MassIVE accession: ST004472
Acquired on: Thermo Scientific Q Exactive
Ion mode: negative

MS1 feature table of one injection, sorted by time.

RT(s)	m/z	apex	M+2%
62	162.839	8.4e4	-
63	252.941	1.2e5	-
63	276.978	7.3e4	-
64	183.004	1.4e5	-
64	197.958	1.3e5	-
64	229.009	1.3e5	-
64	344.975	6.1e4	-
64	242.961	5.1e4	-
64	239.060	4.8e4	-
64	356.915	4.5e4	39
64	254.939	4.1e4	-
65	166.014	1.3e5	-
65	241.001	8.8e4	-
65	152.035	7.4e4	-
65	197.020	5.2e4	-
65	199.954	5.2e4	-
66	258.975	1.0e5	-
66	206.942	4.2e4	-
67	302.928	9.3e4	-
68	380.905	6.9e4	13
68	301.932	4.5e4	-
68	108.022	3.9e4	-
69	330.919	7.1e4	-
71	71.013	6.2e4	-
72	148.906	5.1e4	-
74	329.152	7.9e4	-
79	312.908	9.1e4	-
79	148.906	6.2e4	-
86	205.867	4.9e4	-
89	105.960	7.4e4	-
89	217.836	4.1e4	-
90	215.837	9.7e4	-
90	136.999	5.6e4	-
90	203.869	5.5e4	-
91	275.935	4.9e4	-
92	335.902	5.7e4	-
93	248.973	7.2e4	-
93	90.010	7.0e4	-
94	232.925	8.2e4	-
94	148.906	8.0e4	-
94	252.978	5.7e4	-
94	360.935	5.6e4	-
94	254.882	5.1e4	-
94	252.884	4.9e4	-
94	95.952	4.1e4	-
94	163.015	4.0e4	-
94	221.031	4.0e4	-
95	196.994	3.6e5	-
95	210.931	2.6e5	-
95	336.898	2.4e5	15
95	165.019	1.7e5	-
95	250.981	1.6e5	-
95	119.976	1.0e5	-
95	286.912	9.7e4	-
95	137.986	9.0e4	-
95	236.953	8.2e4	-
95	187.107	7.2e4	-
95	209.934	7.0e4	34
95	121.004	6.1e4	-
95	93.009	6.0e4	-
95	137.010	5.5e4	-
95	144.020	4.4e4	-
95	94.005	4.3e4	-
95	174.955	4.2e4	-
96	276.931	2.1e5	-
96	300.968	1.9e5	-
96	232.979	1.2e5	-
96	147.946	6.5e4	-
96	173.957	6.1e4	-
96	299.972	4.8e4	-
96	258.921	1.6e5	-
96	222.991	8.0e4	-
96	257.925	4.0e4	-
98	128.035	3.9e4	-
99	143.071	7.6e4	-
99	105.038	7.3e4	-
99	116.072	2.8e5	-
99	122.033	2.1e5	-
99	146.025	2.0e5	-
99	167.065	7.3e4	-
99	118.041	5.3e4	-
99	92.034	4.2e4	-
100	169.087	5.7e4	-
102	146.966	3.5e5	-
102	132.868	1.1e5	-
102	124.984	1.1e5	-
102	85.004	9.1e4	-
102	183.037	4.7e4	-
102	134.866	4.0e4	-
103	169.833	5.2e4	-
104	339.927	1.1e5	-
104	88.988	4.3e4	-
105	356.171	1.4e5	-
105	278.000	1.3e5	-
105	313.931	9.1e4	-
105	237.950	4.1e4	-
105	417.904	4.1e4	-
105	357.938	4.0e4	-
109	286.912	5.9e4	-
109	111.020	8.2e4	-
